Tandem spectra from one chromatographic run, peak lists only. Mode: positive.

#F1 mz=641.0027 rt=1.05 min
m/z	Abundance
183.0795	0.27
247.9584	0.28
248.9238	0.33
392.8703	0.21
415.9679	0.23
418.9630	0.27
423.9962	0.20
439.9808	0.19
445.0329	0.16
480.9661	0.19
498.1751	0.28
529.9525	0.16
538.0002	0.23
541.9927	0.18
584.9369	0.21
602.0141	1.00
604.1324	0.17
622.0335	0.21
641.0007	0.39

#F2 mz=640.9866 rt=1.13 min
m/z	Abundance
228.9118	0.54
240.9700	0.46
293.9452	0.40
305.9577	0.64
339.7803	0.44
367.9835	0.36
435.9954	0.54
449.9294	0.42
458.8524	0.42
489.2043	0.64
540.0023	0.38
562.0071	0.34
582.0232	0.40
602.0129	1.00

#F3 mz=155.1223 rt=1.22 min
m/z	Abundance
113.9627	0.96
125.0034	0.80
133.9521	0.36
145.8542	1.00

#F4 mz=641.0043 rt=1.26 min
m/z	Abundance
167.9586	0.46
203.9833	0.22
212.9222	0.49
243.9039	0.29
307.9610	0.26
311.9427	0.35
321.3621	0.42
342.8200	0.40
344.7690	0.26
351.9584	0.25
410.7311	0.31
457.0073	0.32
502.2846	0.29
516.8814	0.28
518.9187	0.31
539.0193	0.25
559.4377	0.53
568.8203	0.31
569.6729	0.29
578.5506	0.29
593.4354	0.25
594.8504	0.32
595.0042	0.35
601.0132	0.37
602.0170	1.00
610.5992	0.31
611.0104	0.39
622.0223	0.26
639.4781	0.25

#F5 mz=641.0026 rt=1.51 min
m/z	Abundance
197.0124	0.37
209.9666	0.57
228.9591	0.70
232.9379	0.65
263.9510	0.50
270.9273	0.65
270.9778	0.39
276.9212	0.57
305.8286	0.50
333.9597	0.54
387.8878	0.43
414.7845	0.52
426.1115	0.54
430.9401	0.65
434.8381	0.39
447.9371	0.52
456.9928	0.46
460.8244	0.70
473.7883	0.59
500.0041	0.48
502.0328	0.39
518.0054	0.61
538.7943	0.43
577.9409	0.37
601.9960	0.50
604.0025	0.52
604.7670	0.59
620.9606	0.39
640.9996	1.00

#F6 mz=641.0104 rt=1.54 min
m/z	Abundance
229.9554	0.16
289.7911	0.16
304.9269	0.16
351.9614	0.18
390.9663	0.14
393.9736	0.20
409.8823	0.16
413.1818	0.33
414.7729	0.16
424.7699	0.15
448.7651	0.14
477.9926	0.14
500.0078	0.20
518.0327	0.34
522.0135	0.19
532.9167	0.16
571.7670	0.15
578.7523	0.20
582.0119	0.15
602.0204	1.00
603.0213	0.15
605.0270	0.14
606.5184	0.12
615.2742	0.14
615.9584	0.13
620.9622	0.15
641.0034	1.00

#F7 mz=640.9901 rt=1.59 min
m/z	Abundance
83.0211	0.42
134.9994	0.25
229.9245	0.39
230.9443	0.45
265.0690	0.39
337.2020	0.35
353.3436	0.41
385.7788	0.25
393.9756	0.35
396.7930	0.43
416.9626	0.32
465.7760	0.25
499.3154	0.41
499.9915	0.33
511.8534	0.29
518.0049	0.70
519.3721	0.32
536.8973	0.42
539.9948	0.29
580.9354	0.36
602.0248	1.00
612.8555	0.36

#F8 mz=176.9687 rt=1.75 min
m/z	Abundance
91.0558	0.30
116.0698	0.39
119.0502	1.00
131.0000	0.40
135.9450	0.41
146.9601	0.20
158.9645	0.23
167.0240	0.34
172.9544	0.34

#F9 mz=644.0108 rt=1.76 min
m/z	Abundance
161.1316	0.04
211.0410	0.04
321.1209	0.04
328.9221	0.03
332.9352	0.03
349.9130	0.04
394.9088	0.03
404.8513	0.03
435.1479	0.03
459.9525	0.04
477.9067	0.04
477.9593	0.04
494.6540	0.03
494.8342	0.03
540.0023	0.03
545.9161	0.02
550.8006	0.02
571.7936	0.03
581.9585	0.03
582.0234	0.03
583.7880	0.02
595.8616	0.03
602.0119	0.05
612.1005	0.04
620.4595	0.03
640.0021	0.03
641.0003	0.11
641.5052	0.04
642.3027	0.03
644.0114	1.00

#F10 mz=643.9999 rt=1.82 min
m/z	Abundance
254.9264	0.66
274.9322	0.68
318.7545	1.00
337.1831	0.49
372.0988	0.41
399.0171	0.59
412.6987	0.66
448.8401	0.59
477.0479	0.63
479.0695	0.46
522.0012	0.49
551.0372	0.68
559.6132	0.39
581.1163	0.73
581.9222	0.66
597.5623	0.76
602.0259	0.51
602.0659	0.68
613.2181	0.51
642.3807	0.39

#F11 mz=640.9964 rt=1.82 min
m/z	Abundance
162.9186	0.82
218.9328	0.55
229.9132	0.57
246.9217	0.45
247.9258	0.66
309.9677	1.00
310.9455	0.39
349.9407	0.50
355.2195	0.36
402.9535	0.80
437.9764	0.80
452.8887	0.73
464.0565	0.41
497.0224	0.57
501.9817	0.45
531.3964	0.43
538.9749	0.55
541.9990	0.39
578.7960	0.52
588.7852	0.64
593.7412	0.36
602.0410	0.89
603.1306	0.39
622.0341	0.41
637.9810	0.52

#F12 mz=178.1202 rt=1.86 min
m/z	Abundance
84.9599	0.05
91.0576	0.06
119.0500	0.25
158.9663	0.06
172.9538	0.05
178.1220	1.00

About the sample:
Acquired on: maXis
Study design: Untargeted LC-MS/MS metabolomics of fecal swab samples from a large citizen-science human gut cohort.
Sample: run type: blank
Title: AmericanGut3K dataset
Keywords: Fecal
